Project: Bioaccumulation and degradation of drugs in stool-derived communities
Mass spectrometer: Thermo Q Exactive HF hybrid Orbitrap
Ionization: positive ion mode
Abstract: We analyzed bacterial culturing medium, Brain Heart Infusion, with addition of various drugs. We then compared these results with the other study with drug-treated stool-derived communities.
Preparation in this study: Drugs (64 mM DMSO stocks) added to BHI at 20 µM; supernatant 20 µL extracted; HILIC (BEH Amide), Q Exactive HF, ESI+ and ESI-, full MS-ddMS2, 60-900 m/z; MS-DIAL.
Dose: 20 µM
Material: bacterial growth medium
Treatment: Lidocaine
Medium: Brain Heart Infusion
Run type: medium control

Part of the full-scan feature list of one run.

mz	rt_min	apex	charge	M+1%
326.1477	2.36	3.1e6	1	16
160.0969	2.36	1.6e6	-	-
631.3455	2.36	1.5e6	-	-
711.3602	2.36	1.4e6	1	73
239.1138	2.36	1.4e6	-	-
397.1850	2.36	9.7e5	-	-
384.1895	2.36	8.8e5	-	-
626.3072	2.36	5.4e5	-	-
200.1644	2.36	5.0e5	-	-
182.9852	2.36	5.0e5	-	-
262.0858	2.36	4.8e5	-	-
554.2642	2.36	3.7e5	-	-
132.1312	2.37	4.4e6	-	-
144.1019	2.37	3.6e6	-	-
182.0813	2.37	3.0e6	-	-
368.1222	2.37	2.1e6	-	-
212.1395	2.37	2.0e6	-	-
550.7926	2.37	1.9e6	-	-
233.0436	2.37	1.8e6	-	-
270.1562	2.37	1.7e6	-	-
588.3505	2.37	1.6e6	-	-
600.2466	2.37	9.4e5	-	-
562.2899	2.37	8.8e5	-	-
479.2979	2.37	8.6e5	-	-
765.4875	2.37	8.4e5	-	-
404.1583	2.37	5.3e5	-	-
202.1227	2.37	4.0e5	-	-
322.1762	2.38	4.6e6	1	19
838.4448	2.38	4.3e6	1	48
360.1320	2.38	3.1e6	-	-
461.2605	2.38	2.0e6	-	-
318.2024	2.38	1.9e6	-	-
87.0939	2.38	1.6e6	-	-
356.1583	2.38	1.4e6	-	-
358.1198	2.38	1.3e6	-	-
258.1237	2.38	1.2e6	-	-
300.1918	2.38	1.0e6	-	-
204.1231	2.38	9.9e5	-	-
80.0499	2.38	8.0e5	-	-
313.1275	2.38	3.3e6	-	-
617.3296	2.38	1.8e6	-	-
417.2342	2.38	8.6e5	-	-
102.0916	2.38	6.6e5	-	-
275.1713	2.39	4.5e6	-	-
329.1819	2.39	4.5e6	-	-
326.2075	2.39	3.6e6	-	-
346.2340	2.39	3.1e6	-	-
320.1637	2.39	2.9e6	-	-
104.0708	2.39	2.7e6	-	-
821.4401	2.39	1.8e6	1	65
591.2534	2.39	1.6e6	-	-
547.2971	2.39	1.5e6	-	-
859.3949	2.39	1.1e6	-	-
553.2986	2.39	4.7e6	1	21
249.1268	2.39	4.7e6	-	-
443.2865	2.40	3.1e6	-	-
257.1474	2.40	2.8e6	-	-
140.0682	2.40	2.2e6	-	-
236.1624	2.40	2.2e6	-	-
527.3191	2.40	1.4e6	-	-
117.7254	2.41	3.4e6	-	-
62.0606	2.42	4.1e6	-	-
326.1479	2.42	3.6e6	-	-
292.1656	2.42	3.4e6	-	-
97.0764	2.42	2.5e6	-	-
181.0971	2.42	2.4e6	-	-
600.2464	2.43	3.3e6	-	-
673.2963	2.43	2.4e6	-	-
300.1919	2.43	2.0e6	-	-
151.0564	2.43	1.5e6	-	-
64.0381	2.43	9.4e5	-	-
224.1395	2.44	2.7e6	-	-
805.3911	2.44	2.5e6	1	45
389.2397	2.44	1.7e6	-	-
243.1090	2.44	1.6e6	-	-
510.3289	2.44	1.5e6	-	-
383.2293	2.44	1.2e6	-	-
419.7264	2.44	9.9e5	-	-
442.2660	2.44	5.8e5	-	-
213.1234	2.44	4.6e6	1	13
102.0553	2.44	4.6e6	-	-
747.3375	2.44	3.0e6	1	39
276.1343	2.44	2.7e6	-	-
417.2135	2.44	2.0e6	1	17
518.2648	2.44	2.0e6	-	-
141.0820	2.44	1.5e6	-	-
814.4548	2.44	1.4e6	-	-
87.0267	2.44	1.3e6	-	-
61.0113	2.44	1.3e6	-	-
450.2447	2.44	1.2e6	-	-
166.0533	2.44	1.1e6	-	-
145.0972	2.44	1.0e6	-	-
610.3560	2.44	9.8e5	-	-
148.0427	2.44	7.8e5	-	-
112.1033	2.44	6.4e5	-	-
353.0290	2.44	6.1e5	-	-
473.2975	2.44	6.0e5	-	-
736.9319	2.44	5.4e5	-	-
195.1606	2.45	2.7e6	-	-
242.1136	2.45	1.9e6	-	-
553.3344	2.45	1.9e6	1	58
796.3644	2.45	1.8e6	1	37
306.1471	2.45	1.5e6	-	-
100.0760	2.45	1.3e6	-	-
254.1612	2.45	1.3e6	-	-
106.0489	2.45	1.1e6	-	-
157.1022	2.45	1.1e6	-	-
401.2872	2.45	1.0e6	-	-
241.1547	2.45	7.8e5	-	-
364.1885	2.45	6.8e5	-	-
160.1044	2.45	5.6e5	-	-
370.1742	2.45	5.0e5	-	-
303.1551	2.45	3.9e5	-	-
221.0921	2.46	1.5e6	-	-
126.1027	2.46	1.1e6	-	-
444.2814	2.46	6.5e5	-	-
300.2030	2.46	5.7e5	-	-
382.2451	2.46	5.6e5	-	-
795.4248	2.46	5.4e5	-	-
377.1912	2.46	5.1e5	-	-
200.1646	2.46	4.9e5	-	-
657.2469	2.46	4.3e5	-	-
272.1969	2.46	4.3e5	-	-
329.1279	2.46	3.5e5	-	-
304.1503	2.46	3.3e5	-	-
157.0973	2.46	1.7e6	-	-
155.0815	2.46	1.3e6	-	-
88.1125	2.46	7.0e5	-	-
114.0664	2.46	5.8e5	-	-
84.2664	2.46	4.7e5	-	-
189.0870	2.46	4.2e5	-	-
185.0923	2.46	3.8e5	-	-
244.1296	2.46	3.8e5	-	-
72.4882	2.47	2.5e6	-	-
86.0605	2.47	2.2e6	-	-
330.2026	2.47	2.2e6	1	23
270.1562	2.47	2.0e6	1	15
74.0969	2.47	1.7e6	-	-
274.1762	2.47	1.7e6	-	-
652.9048	2.47	1.5e6	-	-
357.2134	2.47	1.5e6	-	-
72.4895	2.47	1.4e6	-	-
289.1394	2.47	1.2e6	-	-
163.0979	2.47	1.1e6	-	-
103.0869	2.47	1.0e6	-	-
102.1280	2.47	9.4e5	-	-
217.1184	2.47	8.1e5	-	-
263.1715	2.47	7.8e5	-	-
163.1023	2.47	7.3e5	-	-
72.5997	2.47	7.3e5	-	-
359.2290	2.47	6.6e5	-	-
391.2083	2.47	6.1e5	-	-
295.1766	2.47	5.1e5	-	-
525.3036	2.47	4.7e5	-	-
72.6010	2.47	4.7e5	-	-
130.0500	2.47	4.5e5	-	-
125.0711	2.47	3.9e5	-	-
182.9853	2.47	3.8e5	-	-
121.0843	2.47	3.7e5	-	-
289.1178	2.47	3.5e5	-	-
411.2603	2.48	4.2e6	1	22
378.2024	2.48	3.9e6	1	29
286.1761	2.48	3.9e6	1	15
79.0217	2.48	3.5e6	-	-
130.0864	2.48	2.8e6	-	-
181.0972	2.48	2.7e6	1	8
472.2766	2.48	2.1e6	1	22
546.2926	2.48	1.6e6	1	41
245.1498	2.48	1.5e6	-	-
373.2446	2.48	1.5e6	1	23
449.2396	2.48	1.4e6	-	-
367.1502	2.48	1.3e6	-	-
470.2973	2.48	1.2e6	-	-
84.0812	2.48	1.2e6	-	-
698.4083	2.48	1.1e6	1	48
365.1920	2.48	1.1e6	-	-
326.7050	2.48	1.0e6	-	-
218.1024	2.48	8.8e5	-	-
158.0812	2.48	8.5e5	-	-
415.2552	2.48	8.0e5	-	-
352.1868	2.48	7.6e5	-	-
201.1234	2.48	7.0e5	-	-
229.1184	2.48	6.5e5	-	-
198.1238	2.48	6.5e5	-	-
447.2273	2.48	6.4e5	-	-
350.1730	2.48	6.2e5	-	-
254.1136	2.48	5.8e5	-	-
540.3090	2.48	5.6e5	-	-
723.4393	2.48	5.6e5	-	-
226.0822	2.48	5.6e5	-	-
385.2083	2.48	5.5e5	-	-
176.0918	2.48	5.2e5	-	-
147.0895	2.48	5.2e5	-	-
238.1075	2.48	5.2e5	-	-
866.5357	2.48	5.1e5	-	-
123.0555	2.48	4.5e5	-	-
226.1187	2.48	4.3e5	-	-
167.0816	2.48	4.1e5	-	-
118.5973	2.48	3.8e5	-	-
360.2132	2.48	3.8e5	-	-
